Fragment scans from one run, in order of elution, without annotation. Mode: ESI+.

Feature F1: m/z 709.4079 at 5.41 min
m/z (Th)	I
70.0652	0.11
101.0709	0.05
215.1391	1.00
216.1423	0.08
316.1870	0.09
453.2470	0.10
566.3278	0.26
567.3320	0.07
602.3373	0.04
700.3996	0.04
709.4037	0.31

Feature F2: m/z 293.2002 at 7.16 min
m/z (Th)	I
81.0698	0.23
84.0802	0.17
109.0645	0.20
126.0913	0.33
152.0705	0.65
168.1019	0.45
169.1224	0.69
223.1330	0.50
249.1411	0.38
276.1955	0.60
293.2011	1.00

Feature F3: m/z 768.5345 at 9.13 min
m/z (Th)	I
376.2598	1.00
377.2624	0.20
393.2855	0.33
394.2869	0.09
398.2415	0.54

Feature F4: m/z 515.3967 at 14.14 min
m/z (Th)	I
85.1011	0.05
95.0856	0.05
112.0280	0.31
131.0015	0.13
223.0487	0.21
231.1430	0.41
295.1948	0.18
313.2075	0.12
313.2726	0.04
331.2169	0.07
350.2575	1.00
350.7596	0.43
351.2595	0.11
387.2415	0.16
515.3942	0.34

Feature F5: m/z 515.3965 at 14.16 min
m/z (Th)	I
71.0859	0.04
85.1015	0.07
95.0858	0.04
112.0281	0.32
131.0016	0.16
223.0492	0.22
231.1432	0.45
240.1495	0.04
295.1955	0.15
313.2052	0.10
331.2164	0.07
350.2578	1.00
350.7599	0.40
351.2599	0.10
387.2420	0.16
515.3948	0.34

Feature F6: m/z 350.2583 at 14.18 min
m/z (Th)	I
71.0849	0.06
112.0279	0.19
131.0015	0.35
231.1431	0.19
239.2379	0.13
295.1947	0.20
313.2064	0.13
313.2725	0.19
331.2160	0.12
350.2578	1.00

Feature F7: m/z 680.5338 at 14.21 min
m/z (Th)	I
115.0865	0.34
231.1429	0.08
350.2583	0.47
350.7600	0.20
351.2609	0.06
351.3005	0.13
352.2852	0.07
353.2663	1.00
354.2698	0.15
369.3117	0.11
515.3952	0.22
515.8964	0.16
516.3969	0.06

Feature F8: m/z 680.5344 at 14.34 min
m/z (Th)	I
115.0863	0.33
231.1430	0.08
350.2574	0.42
350.7599	0.18
351.3004	0.11
352.2847	0.06
353.2657	1.00
354.2692	0.16
369.3112	0.09
515.3937	0.21
515.8965	0.14
516.3966	0.05

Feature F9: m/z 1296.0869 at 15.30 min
m/z (Th)	I
637.3040	0.23
638.3085	0.12
659.2862	1.00
660.2897	0.37
661.2927	0.08
974.9534	0.08
975.4547	0.10
975.9583	0.07
977.4325	0.21
977.9343	0.23
978.4358	0.13
978.9387	0.05
1292.5707	0.05
1293.0865	0.13
1293.5928	0.18
1294.0955	0.13
1296.0825	0.36

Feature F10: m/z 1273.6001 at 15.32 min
m/z (Th)	I
581.2424	0.14
582.2462	0.04
637.3047	1.00
638.3079	0.33
639.3102	0.06
1273.5989	0.52

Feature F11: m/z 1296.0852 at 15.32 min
m/z (Th)	I
637.3044	0.21
638.3080	0.08
659.2858	1.00
660.2899	0.37
661.2929	0.07
974.9509	0.07
975.4532	0.08
975.9571	0.06
977.4335	0.18
977.9340	0.20
978.4365	0.13
978.9387	0.05
1292.5745	0.04
1293.0903	0.08
1293.5935	0.14
1294.0988	0.10
1296.0837	0.34

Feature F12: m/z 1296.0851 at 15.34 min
m/z (Th)	I
637.3054	0.16
638.3092	0.08
659.2869	1.00
660.2905	0.36
661.2929	0.07
974.9539	0.05
975.4554	0.07
977.4332	0.18
977.9359	0.20
978.4366	0.12
978.9390	0.05
1293.0887	0.06
1293.5999	0.10
1294.1053	0.07
1296.0840	0.34

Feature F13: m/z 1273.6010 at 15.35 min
m/z (Th)	I
581.2435	0.15
582.2467	0.04
637.3053	1.00
638.3090	0.34
639.3122	0.07
1273.5997	0.56

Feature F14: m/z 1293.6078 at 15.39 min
m/z (Th)	I
637.3051	0.23
638.3088	0.09
659.2859	1.00
660.2899	0.31
661.2914	0.05
974.9541	0.06
975.4572	0.05
977.4329	0.24
977.9337	0.23
978.4353	0.11
1293.6027	0.11

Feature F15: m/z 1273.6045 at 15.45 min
m/z (Th)	I
581.2432	0.43
582.2472	0.11
637.3051	1.00
638.3094	0.34
639.3132	0.05
1273.6002	0.50

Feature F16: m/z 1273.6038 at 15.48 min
m/z (Th)	I
581.2432	0.41
582.2461	0.14
637.3047	1.00
638.3093	0.30
639.3093	0.07
1273.5995	0.71

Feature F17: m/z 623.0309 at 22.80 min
m/z (Th)	I
393.9718	0.38
477.9909	0.41
540.0054	0.72
623.0306	1.00

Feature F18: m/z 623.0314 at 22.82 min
m/z (Th)	I
393.9726	0.59
455.9876	0.32
477.9916	0.44
540.0046	0.76
623.0318	1.00

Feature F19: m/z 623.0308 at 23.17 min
m/z (Th)	I
393.9706	0.42
475.9933	0.34
477.9893	0.44
540.0065	0.72
623.0316	1.00

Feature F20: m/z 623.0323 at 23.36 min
m/z (Th)	I
475.9926	0.37
477.9901	0.36
540.0074	0.83
558.0184	0.39
623.0314	1.00

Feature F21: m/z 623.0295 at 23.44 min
m/z (Th)	I
393.9711	0.33
455.9876	0.28
477.9889	0.41
540.0079	0.78
623.0311	1.00

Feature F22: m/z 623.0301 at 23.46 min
m/z (Th)	I
331.9546	0.28
393.9728	0.52
413.9779	0.35
415.9727	0.30
475.9933	0.41
477.9891	0.39
540.0073	0.86
623.0303	1.00

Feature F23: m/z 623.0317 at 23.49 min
m/z (Th)	I
289.9422	0.29
393.9685	0.49
455.9874	0.29
475.9938	0.29
477.9887	0.38
540.0065	0.83
558.0194	0.31
623.0303	1.00

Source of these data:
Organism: Burkholderia
Mass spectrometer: impact
Run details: medium: LB; extract: ethyl acetate; time: 48 h; strain: Burkholderia multivorans ATCC 17616
Title: Burkholderia trimethoprim LB
